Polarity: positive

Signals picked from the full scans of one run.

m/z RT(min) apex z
159.969 12.12 1.2e1 -
167.985 12.12 8.1e0 -
437.325 12.12 6.1e0 -
415.303 12.13 2.8e1 -
241.880 12.13 2.0e1 -
142.986 12.13 1.4e1 -
459.328 12.13 1.3e1 -
113.962 12.14 3.7e1 -
100.014 12.14 1.2e1 -
100.957 12.14 6.1e0 -
154.985 12.15 1.8e1 -
165.992 12.15 1.2e1 -
154.962 12.16 1.1e1 -
130.009 12.16 1.0e1 -
102.089 12.16 5.2e0 -
619.306 12.16 5.1e0 -
327.247 12.17 1.8e1 -
651.219 12.17 6.1e0 -
499.348 12.18 1.3e1 -
110.017 12.19 3.6e1 -
128.952 12.19 2.3e1 -
117.961 12.19 1.3e1 -
101.509 12.19 1.1e1 -
101.068 12.19 9.1e0 -
140.949 12.19 8.1e0 -
186.956 12.19 2.8e1 -
394.352 12.19 2.1e1 -
100.009 12.19 1.3e1 -
278.183 12.19 1.0e1 -
440.344 12.19 8.1e0 -
112.964 12.20 1.5e1 -
138.977 12.20 1.1e1 -
498.355 12.21 3.8e1 -
337.284 12.21 1.5e1 -
165.995 12.22 1.8e1 -
153.966 12.22 1.1e1 -
149.956 12.22 8.1e0 -
140.997 12.23 2.3e1 -
113.015 12.23 1.8e1 -
350.316 12.23 1.6e1 -
518.320 12.23 1.1e1 -
171.990 12.23 7.1e0 -
433.241 12.24 1.7e1 -
101.014 12.24 6.1e0 -
101.966 12.24 5.1e0 -
437.340 12.25 5.1e0 -
115.965 12.27 2.2e1 -
130.971 12.27 1.5e1 -
424.363 12.27 9.1e0 -
184.984 12.28 4.6e1 -
108.017 12.28 5.1e0 -
140.994 12.29 2.3e1 -
223.992 12.29 1.4e1 -
381.339 12.29 9.1e0 -
101.505 12.29 8.1e0 -
146.986 12.30 1.0e1 -
130.965 12.31 1.4e1 -
396.321 12.31 6.1e0 -
156.992 12.32 1.3e1 -
349.294 12.32 1.1e1 -
111.985 12.33 7.1e0 -
125.978 12.35 5.1e0 -
141.958 12.35 4.3e1 -
424.357 12.35 8.1e0 -
261.228 12.35 5.1e0 -
113.016 12.36 2.3e1 -
213.890 12.36 6.1e0 -
117.966 12.37 8.1e0 -
242.889 12.37 5.1e0 -
124.960 12.38 6.0e0 -
158.961 12.39 4.8e1 -
243.885 12.39 1.8e1 -
201.973 12.40 5.1e0 -
100.012 12.41 1.3e1 -
142.963 12.41 6.5e0 -
335.256 12.41 3.0e1 -
137.970 12.41 1.2e1 -
223.990 12.42 2.0e1 -
128.954 12.42 2.0e1 -
154.994 12.42 1.7e1 -
101.073 12.42 1.5e1 -
165.991 12.43 1.7e1 -
142.990 12.43 9.1e0 -
109.520 12.43 5.1e0 -
101.508 12.44 1.0e1 -
117.960 12.46 1.3e1 -
140.992 12.48 2.2e1 -
137.960 12.48 9.5e0 -
102.510 12.49 6.1e0 -
158.966 12.50 4.3e1 -
144.985 12.50 8.7e0 -
100.954 12.50 8.5e0 -
371.293 12.50 7.1e0 -
112.966 12.50 5.6e0 -
183.970 12.51 8.9e0 -
169.978 12.51 8.1e0 -
223.982 12.52 1.4e1 -
113.014 12.52 1.8e1 -
130.971 12.52 1.6e1 -
184.988 12.53 4.0e1 -
112.518 12.55 2.8e1 -
124.959 12.55 7.9e0 -
433.248 12.56 9.1e0 -
445.317 12.56 7.1e0 -
167.987 12.56 6.1e0 -
101.011 12.56 6.1e0 -
144.980 12.57 1.6e1 -
137.966 12.57 1.3e1 -
125.973 12.57 6.1e0 -
101.074 12.57 1.4e1 -
113.016 12.58 2.6e1 -
186.989 12.58 1.7e1 -
102.508 12.59 5.1e0 -
261.885 12.59 5.1e0 -
205.085 12.61 9.1e0 -
101.006 12.61 5.1e0 -
102.130 12.61 5.1e0 -
113.966 12.62 4.1e1 -
301.141 12.62 1.6e1 -
473.337 12.63 1.6e1 -
108.970 12.63 5.1e0 -
158.964 12.64 4.2e1 -
149.023 12.64 3.8e1 -
117.959 12.64 9.4e0 -
282.911 12.64 8.1e0 -
195.985 12.64 6.1e0 -
468.381 12.65 1.7e1 -
223.984 12.65 1.7e1 -
143.961 12.67 4.1e1 -
451.355 12.67 9.1e0 -
401.296 12.67 6.1e0 -
100.962 12.68 6.9e0 -
112.518 12.68 2.8e1 -
115.970 12.68 2.4e1 -
165.990 12.68 1.6e1 -
141.989 12.69 2.2e1 -
241.887 12.70 2.3e1 -
245.884 12.70 1.3e1 -
110.519 12.70 5.1e0 -
100.955 12.71 5.1e0 -
291.883 12.73 5.1e0 -
468.390 12.74 1.9e1 -
138.979 12.74 8.1e0 -
141.962 12.74 3.7e1 -
115.965 12.74 3.2e1 -
112.086 12.74 5.1e0 -
158.962 12.75 3.8e1 -
110.019 12.75 3.5e1 -
149.020 12.75 1.0e1 -
100.011 12.76 1.9e1 -
117.965 12.78 1.3e1 -
114.016 12.78 7.1e0 -
184.986 12.79 4.8e1 -
158.008 12.79 1.6e1 -
102.020 12.79 5.8e0 -
195.994 12.79 5.1e0 -
429.318 12.80 3.3e1 -
471.258 12.80 7.8e0 -
113.965 12.81 3.1e1 -
111.979 12.81 1.3e1 -
258.893 12.81 9.1e0 -
126.965 12.82 6.2e0 -
149.953 12.82 5.1e0 -
100.508 12.83 5.1e1 -
113.015 12.83 2.7e1 -
101.011 12.83 9.1e0 -
102.014 12.83 5.7e0 -
146.983 12.83 5.1e0 -
158.965 12.84 3.8e1 -
313.904 12.84 1.3e1 -
101.509 12.84 1.1e1 -
101.008 12.84 9.1e0 -
140.996 12.85 3.0e1 -
658.488 12.85 6.1e0 -
111.520 12.85 4.6e1 -
385.284 12.88 3.2e1 -
110.518 12.88 5.1e0 -
130.968 12.89 1.6e1 -
153.966 12.89 7.1e0 -
186.968 12.90 2.7e1 -
284.914 12.90 1.5e1 -
117.960 12.90 1.2e1 -
167.982 12.90 6.1e0 -
567.223 12.90 6.1e0 -
130.008 12.90 6.1e0 -
223.987 12.91 1.9e1 -
125.969 12.91 1.4e1 -
146.986 12.91 6.3e0 -
154.974 12.92 2.2e1 -
130.971 12.92 1.2e1 -
433.235 12.92 8.1e0 -
158.000 12.93 1.8e1 -
394.357 12.94 1.3e1 -
531.264 12.95 2.1e1 -
144.981 12.95 1.2e1 -
102.129 12.95 7.1e0 -
111.974 12.95 1.3e1 -
491.285 12.96 2.2e1 -
566.188 12.97 6.1e0 -
156.992 12.98 1.2e1 -
